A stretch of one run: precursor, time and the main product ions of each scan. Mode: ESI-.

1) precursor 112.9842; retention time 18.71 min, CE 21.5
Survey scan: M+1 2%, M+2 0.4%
    pico 68.994 intens. 100
    pico 112.984 intens. 9
    pico 59.049 intens. 1

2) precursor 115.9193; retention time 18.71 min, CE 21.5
    pico 115.919 intens. 100
    pico 99.924 intens. 12
    pico 100.925 intens. 1

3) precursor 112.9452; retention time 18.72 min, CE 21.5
    pico 68.994 intens. 100
    pico 59.049 intens. 1

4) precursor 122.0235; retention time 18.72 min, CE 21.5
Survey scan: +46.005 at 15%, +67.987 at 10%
    pico 122.023 intens. 100
    pico 94.028 intens. 37
    pico 70.208 intens. 24
    pico 70.213 intens. 11
    pico 59.804 intens. 5
    pico 114.022 intens. 4
    pico 53.371 intens. 4

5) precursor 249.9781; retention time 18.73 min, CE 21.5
    pico 103.919 intens. 100
    pico 112.984 intens. 85
    pico 204.980 intens. 77
    pico 78.097 intens. 62
    pico 134.969 intens. 60
    pico 60.994 intens. 56
    pico 66.097 intens. 54

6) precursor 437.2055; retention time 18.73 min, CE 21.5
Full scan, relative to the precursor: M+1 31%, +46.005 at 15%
    pico 112.984 intens. 100
    pico 71.119 intens. 15
    pico 68.994 intens. 10
    pico 71.123 intens. 9
    pico 115.800 intens. 5
    pico 268.606 intens. 4
    pico 227.694 intens. 4
    pico 71.112 intens. 4
    pico 353.943 intens. 4
    pico 96.252 intens. 4
    pico 81.864 intens. 4

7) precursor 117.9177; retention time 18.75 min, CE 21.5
    pico 99.924 intens. 100
    pico 117.918 intens. 36
    pico 100.924 intens. 16
    pico 101.923 intens. 5

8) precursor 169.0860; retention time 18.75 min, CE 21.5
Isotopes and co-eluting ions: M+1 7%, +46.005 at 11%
    pico 125.096 intens. 100
    pico 169.086 intens. 43
    pico 125.059 intens. 8
    pico 71.049 intens. 8
    pico 97.064 intens. 7
    pico 123.080 intens. 5
    pico 83.049 intens. 4
    pico 58.053 intens. 2
    pico 55.082 intens. 2
    pico 67.030 intens. 2

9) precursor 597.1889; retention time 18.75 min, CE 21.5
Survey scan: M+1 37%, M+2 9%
    pico 158.974 intens. 100
    pico 115.919 intens. 44
    pico 100.932 intens. 15
    pico 112.984 intens. 13
    pico 78.049 intens. 3

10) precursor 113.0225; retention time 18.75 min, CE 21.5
    pico 68.994 intens. 100
    pico 59.049 intens. 1

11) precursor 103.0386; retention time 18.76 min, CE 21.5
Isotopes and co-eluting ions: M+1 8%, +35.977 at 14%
    pico 68.879 intens. 100
    pico 57.033 intens. 37
    pico 103.039 intens. 14
    pico 100.925 intens. 13
    pico 59.049 intens. 8
    pico 99.924 intens. 4
    pico 91.934 intens. 3

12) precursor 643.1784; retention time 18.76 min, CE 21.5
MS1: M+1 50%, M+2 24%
    pico 158.975 intens. 100
    pico 115.920 intens. 41
    pico 100.932 intens. 19
    pico 263.913 intens. 4
    pico 475.146 intens. 4
    pico 102.960 intens. 4
    pico 131.105 intens. 4
    pico 519.543 intens. 4
    pico 211.260 intens. 4
    pico 89.921 intens. 4
    pico 74.098 intens. 3

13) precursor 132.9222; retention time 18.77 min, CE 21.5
    pico 115.919 intens. 100
    pico 132.922 intens. 20
    pico 100.932 intens. 8
    pico 116.919 intens. 5
    pico 116.927 intens. 1

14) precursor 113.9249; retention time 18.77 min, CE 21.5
    pico 113.925 intens. 100
    pico 68.994 intens. 68
    pico 69.998 intens. 65
    pico 97.930 intens. 14
    pico 59.049 intens. 3
    pico 70.028 intens. 2
    pico 60.052 intens. 1

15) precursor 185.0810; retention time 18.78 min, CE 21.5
    pico 156.894 intens. 100
    pico 141.091 intens. 78
    pico 140.899 intens. 72
    pico 185.081 intens. 59
    pico 125.096 intens. 25
    pico 138.890 intens. 10
    pico 139.888 intens. 8
    pico 167.070 intens. 8
    pico 123.080 intens. 8
    pico 141.055 intens. 7
    pico 141.904 intens. 7
    pico 159.159 intens. 6

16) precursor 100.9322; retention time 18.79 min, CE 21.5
    pico 100.932 intens. 100
    pico 83.929 intens. 1

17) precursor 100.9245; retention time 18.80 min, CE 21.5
    pico 100.932 intens. 100
    pico 99.924 intens. 38
    pico 100.925 intens. 34
    pico 100.966 intens. 1
    pico 101.023 intens. 1
    pico 100.902 intens. 1

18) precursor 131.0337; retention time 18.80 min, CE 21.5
    pico 68.976 intens. 100
    pico 113.925 intens. 82
    pico 87.044 intens. 48
    pico 99.924 intens. 22
    pico 131.034 intens. 19
    pico 85.064 intens. 15
    pico 57.033 intens. 4
    pico 69.033 intens. 4
    pico 113.023 intens. 4
    pico 78.903 intens. 4
    pico 51.976 intens. 4

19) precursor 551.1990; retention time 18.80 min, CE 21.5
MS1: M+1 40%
    pico 112.984 intens. 100
    pico 68.994 intens. 11
    pico 370.257 intens. 2
    pico 239.017 intens. 2
    pico 52.985 intens. 1

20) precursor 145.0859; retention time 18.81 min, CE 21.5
    pico 115.919 intens. 100
    pico 100.932 intens. 57
    pico 116.919 intens. 13
    pico 101.932 intens. 7
    pico 99.925 intens. 6
    pico 83.049 intens. 5
    pico 101.059 intens. 4
    pico 116.927 intens. 4
    pico 145.086 intens. 4
    pico 99.080 intens. 2
    pico 132.922 intens. 1

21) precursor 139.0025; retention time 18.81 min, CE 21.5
    pico 139.003 intens. 100
    pico 111.007 intens. 85
    pico 95.049 intens. 40
    pico 78.957 intens. 28
    pico 53.059 intens. 22

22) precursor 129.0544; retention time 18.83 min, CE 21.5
    pico 85.028 intens. 100
    pico 99.924 intens. 98
    pico 129.054 intens. 67
    pico 101.023 intens. 50
    pico 84.937 intens. 43
    pico 126.852 intens. 24
    pico 118.898 intens. 22

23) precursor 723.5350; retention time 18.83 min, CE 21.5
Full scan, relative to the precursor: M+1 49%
    pico 158.974 intens. 100
    pico 115.919 intens. 36
    pico 100.932 intens. 17
    pico 491.892 intens. 2
    pico 168.913 intens. 2
    pico 578.261 intens. 2
    pico 149.166 intens. 2
    pico 51.981 intens. 2

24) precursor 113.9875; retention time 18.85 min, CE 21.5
    pico 68.994 intens. 100
    pico 69.998 intens. 86
    pico 97.930 intens. 20
    pico 113.988 intens. 15
    pico 59.049 intens. 4
    pico 57.033 intens. 3
    pico 74.925 intens. 2

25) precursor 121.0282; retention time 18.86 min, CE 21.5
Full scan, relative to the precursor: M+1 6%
    pico 121.028 intens. 100
    pico 70.465 intens. 14
    pico 94.028 intens. 6
    pico 52.880 intens. 2
    pico 79.177 intens. 2
    pico 112.315 intens. 2
    pico 58.477 intens. 2

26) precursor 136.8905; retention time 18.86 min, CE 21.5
    pico 136.891 intens. 100
    pico 93.033 intens. 18
    pico 70.974 intens. 7
    pico 85.021 intens. 2
    pico 112.922 intens. 2

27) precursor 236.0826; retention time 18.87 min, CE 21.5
    pico 178.040 intens. 100
    pico 176.024 intens. 73
    pico 204.940 intens. 36
    pico 203.940 intens. 29
    pico 103.919 intens. 27
    pico 174.009 intens. 27
    pico 236.082 intens. 24
    pico 91.930 intens. 21
    pico 107.925 intens. 13
    pico 190.927 intens. 11
    pico 145.929 intens. 11
    pico 141.160 intens. 8
    pico 56.963 intens. 7

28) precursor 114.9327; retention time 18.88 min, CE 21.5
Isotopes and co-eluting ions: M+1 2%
    pico 114.933 intens. 100
    pico 99.924 intens. 73
    pico 68.994 intens. 22
    pico 97.930 intens. 11
    pico 71.012 intens. 2
    pico 71.049 intens. 1
    pico 53.035 intens. 1
    pico 74.883 intens. 1
    pico 106.973 intens. 1

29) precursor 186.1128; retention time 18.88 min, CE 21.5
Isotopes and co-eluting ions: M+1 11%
    pico 186.113 intens. 100
    pico 125.096 intens. 66
    pico 158.892 intens. 23
    pico 142.897 intens. 11
    pico 139.888 intens. 6
    pico 127.888 intens. 5
    pico 141.904 intens. 3
    pico 142.094 intens. 3
    pico 97.914 intens. 2
    pico 52.989 intens. 2
    pico 125.058 intens. 2
    pico 61.067 intens. 2

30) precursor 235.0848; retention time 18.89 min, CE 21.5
    pico 145.016 intens. 100
    pico 202.939 intens. 80
    pico 146.959 intens. 56
    pico 90.932 intens. 38
    pico 128.984 intens. 32
    pico 159.884 intens. 26
    pico 203.940 intens. 25
    pico 178.040 intens. 23
    pico 106.926 intens. 23
    pico 76.040 intens. 16
    pico 102.932 intens. 16
    pico 218.174 intens. 16
    pico 160.892 intens. 15
    pico 145.930 intens. 14

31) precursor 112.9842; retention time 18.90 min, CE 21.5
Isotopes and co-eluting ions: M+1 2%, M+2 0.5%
    pico 68.994 intens. 100
    pico 112.984 intens. 10
    pico 59.049 intens. 2
    pico 70.796 intens. 1

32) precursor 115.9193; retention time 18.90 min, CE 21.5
    pico 115.919 intens. 100
    pico 99.924 intens. 12

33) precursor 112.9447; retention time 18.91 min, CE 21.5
    pico 68.994 intens. 100
    pico 59.049 intens. 1

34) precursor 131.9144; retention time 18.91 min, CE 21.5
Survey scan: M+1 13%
    pico 115.919 intens. 100
    pico 99.924 intens. 7
    pico 100.932 intens. 5

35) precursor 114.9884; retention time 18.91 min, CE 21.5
    pico 99.924 intens. 100
    pico 68.994 intens. 22
    pico 97.930 intens. 13
    pico 71.012 intens. 2
    pico 114.988 intens. 1
    pico 71.049 intens. 1
    pico 75.083 intens. 1
    pico 64.046 intens. 1

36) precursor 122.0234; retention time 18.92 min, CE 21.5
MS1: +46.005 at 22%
    pico 122.024 intens. 100
    pico 94.029 intens. 30
    pico 97.268 intens. 12
    pico 97.263 intens. 7
    pico 72.719 intens. 5
    pico 88.144 intens. 5
    pico 71.533 intens. 4
    pico 106.448 intens. 4
    pico 54.203 intens. 4

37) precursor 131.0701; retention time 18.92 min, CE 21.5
    pico 113.925 intens. 100
    pico 87.044 intens. 35
    pico 99.924 intens. 31
    pico 131.070 intens. 24
    pico 85.064 intens. 18
    pico 55.900 intens. 4
    pico 94.093 intens. 4

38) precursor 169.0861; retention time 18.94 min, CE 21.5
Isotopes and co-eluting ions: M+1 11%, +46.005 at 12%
    pico 125.096 intens. 100
    pico 169.086 intens. 37
    pico 125.060 intens. 9
    pico 71.049 intens. 7
    pico 97.065 intens. 6
    pico 141.091 intens. 4
    pico 71.012 intens. 4
    pico 83.049 intens. 4
    pico 123.080 intens. 4
    pico 126.099 intens. 3
    pico 59.945 intens. 2

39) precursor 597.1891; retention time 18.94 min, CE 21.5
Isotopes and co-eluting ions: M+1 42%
    pico 158.974 intens. 100
    pico 115.919 intens. 38
    pico 112.984 intens. 14
    pico 100.932 intens. 10

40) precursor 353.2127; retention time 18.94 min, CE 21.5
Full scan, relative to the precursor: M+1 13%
    pico 353.212 intens. 100
    pico 79.938 intens. 3
    pico 263.165 intens. 3
    pico 253.181 intens. 3
    pico 174.179 intens. 3
    pico 189.151 intens. 3
    pico 67.909 intens. 2
    pico 53.898 intens. 2
    pico 150.981 intens. 2

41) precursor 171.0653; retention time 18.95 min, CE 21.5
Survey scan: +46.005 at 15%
    pico 127.075 intens. 100
    pico 171.065 intens. 46
    pico 109.065 intens. 15
    pico 127.111 intens. 11

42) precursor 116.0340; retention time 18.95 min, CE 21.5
    pico 99.924 intens. 100
    pico 100.924 intens. 4

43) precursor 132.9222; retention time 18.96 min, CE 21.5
    pico 115.919 intens. 100
    pico 132.922 intens. 19
    pico 100.932 intens. 8
    pico 116.919 intens. 4

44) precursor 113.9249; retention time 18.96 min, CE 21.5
    pico 113.925 intens. 100
    pico 68.994 intens. 68
    pico 69.998 intens. 55
    pico 97.930 intens. 11
    pico 71.007 intens. 4
    pico 59.049 intens. 2
    pico 57.033 intens. 1
    pico 87.920 intens. 1

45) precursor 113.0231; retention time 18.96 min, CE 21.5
    pico 68.994 intens. 100
    pico 59.049 intens. 2

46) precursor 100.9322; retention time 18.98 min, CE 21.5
    pico 100.932 intens. 100
    pico 99.924 intens. 34
    pico 100.925 intens. 31
    pico 100.899 intens. 1
    pico 100.962 intens. 1

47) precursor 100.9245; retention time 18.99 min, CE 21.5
    pico 100.932 intens. 100
    pico 99.924 intens. 39
    pico 100.925 intens. 33
    pico 100.966 intens. 1
    pico 100.902 intens. 1
    pico 101.023 intens. 1
    pico 100.958 intens. 1

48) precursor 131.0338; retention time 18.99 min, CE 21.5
    pico 113.925 intens. 100
    pico 87.044 intens. 46
    pico 85.064 intens. 23
    pico 131.034 intens. 21
    pico 99.925 intens. 21
    pico 91.894 intens. 5
    pico 99.893 intens. 5
    pico 83.993 intens. 5

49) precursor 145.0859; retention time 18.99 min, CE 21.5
    pico 115.919 intens. 100
    pico 100.932 intens. 57
    pico 116.919 intens. 11
    pico 101.932 intens. 6
    pico 101.059 intens. 6
    pico 83.049 intens. 5
    pico 116.927 intens. 4
    pico 99.924 intens. 3
    pico 145.085 intens. 2
    pico 99.080 intens. 1
    pico 135.823 intens. 1

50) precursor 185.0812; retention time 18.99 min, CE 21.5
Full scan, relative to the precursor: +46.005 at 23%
    pico 156.894 intens. 100
    pico 141.091 intens. 94
    pico 140.899 intens. 70
    pico 185.081 intens. 68
    pico 125.096 intens. 27
    pico 123.080 intens. 14
    pico 139.889 intens. 12
    pico 141.904 intens. 9
    pico 141.055 intens. 8
    pico 59.012 intens. 7
    pico 116.927 intens. 7
    pico 54.955 intens. 6
    pico 153.981 intens. 5

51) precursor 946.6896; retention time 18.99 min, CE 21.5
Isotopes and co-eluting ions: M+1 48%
    pico 728.523 intens. 100
    pico 279.233 intens. 46
    pico 68.880 intens. 24
    pico 269.249 intens. 16
    pico 80.949 intens. 6
    pico 466.292 intens. 4
    pico 293.249 intens. 3
    pico 728.659 intens. 2
    pico 279.202 intens. 1
    pico 80.944 intens. 1
    pico 179.209 intens. 1
    pico 324.367 intens. 1
    pico 260.051 intens. 1
    pico 428.825 intens. 1

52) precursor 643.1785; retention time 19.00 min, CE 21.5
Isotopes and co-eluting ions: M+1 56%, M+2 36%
    pico 158.974 intens. 100
    pico 115.919 intens. 55
    pico 100.932 intens. 22
    pico 70.994 intens. 18
    pico 202.008 intens. 4
    pico 499.415 intens. 4
    pico 443.377 intens. 4

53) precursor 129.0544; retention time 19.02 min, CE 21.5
    pico 85.028 intens. 100
    pico 70.094 intens. 74
    pico 99.924 intens. 72
    pico 70.098 intens. 54
    pico 129.055 intens. 35
    pico 101.023 intens. 31
    pico 84.937 intens. 18
    pico 83.959 intens. 17
    pico 83.964 intens. 14
    pico 59.926 intens. 14

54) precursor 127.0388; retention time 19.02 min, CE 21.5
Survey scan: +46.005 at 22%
    pico 83.049 intens. 100
    pico 127.039 intens. 41
    pico 99.007 intens. 24

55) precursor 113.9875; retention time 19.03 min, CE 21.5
    pico 68.994 intens. 100
    pico 69.998 intens. 87
    pico 97.930 intens. 21
    pico 113.987 intens. 17
    pico 59.049 intens. 3
    pico 70.028 intens. 2
    pico 57.033 intens. 2
    pico 59.904 intens. 2
    pico 62.968 intens. 2
    pico 92.932 intens. 2

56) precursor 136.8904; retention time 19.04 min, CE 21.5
    pico 136.891 intens. 100
    pico 93.033 intens. 13
    pico 108.020 intens. 2

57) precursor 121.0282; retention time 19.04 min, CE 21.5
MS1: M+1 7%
    pico 121.028 intens. 100
    pico 94.028 intens. 8
    pico 50.080 intens. 2

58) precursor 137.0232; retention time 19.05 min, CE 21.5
    pico 93.033 intens. 100
    pico 137.023 intens. 92
    pico 71.087 intens. 25
    pico 71.091 intens. 25
    pico 93.044 intens. 16

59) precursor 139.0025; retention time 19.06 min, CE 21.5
    pico 139.003 intens. 100
    pico 111.007 intens. 68
    pico 96.959 intens. 38
    pico 95.049 intens. 25
    pico 67.017 intens. 22
    pico 83.951 intens. 18

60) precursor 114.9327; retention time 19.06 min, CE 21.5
    pico 114.933 intens. 100
    pico 99.924 intens. 66
    pico 68.994 intens. 24
    pico 97.930 intens. 11
    pico 71.049 intens. 2
    pico 59.012 intens. 1
    pico 73.059 intens. 1
    pico 72.043 intens. 1

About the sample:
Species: Solanum lycopersicum
MS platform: Thermo Q Exactive Plus Orbitrap
Extract: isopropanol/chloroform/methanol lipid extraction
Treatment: control (no waterlogging)
Strain: Moneymaker
Method: C30 reversed phase, negative mode
Material: roots
Run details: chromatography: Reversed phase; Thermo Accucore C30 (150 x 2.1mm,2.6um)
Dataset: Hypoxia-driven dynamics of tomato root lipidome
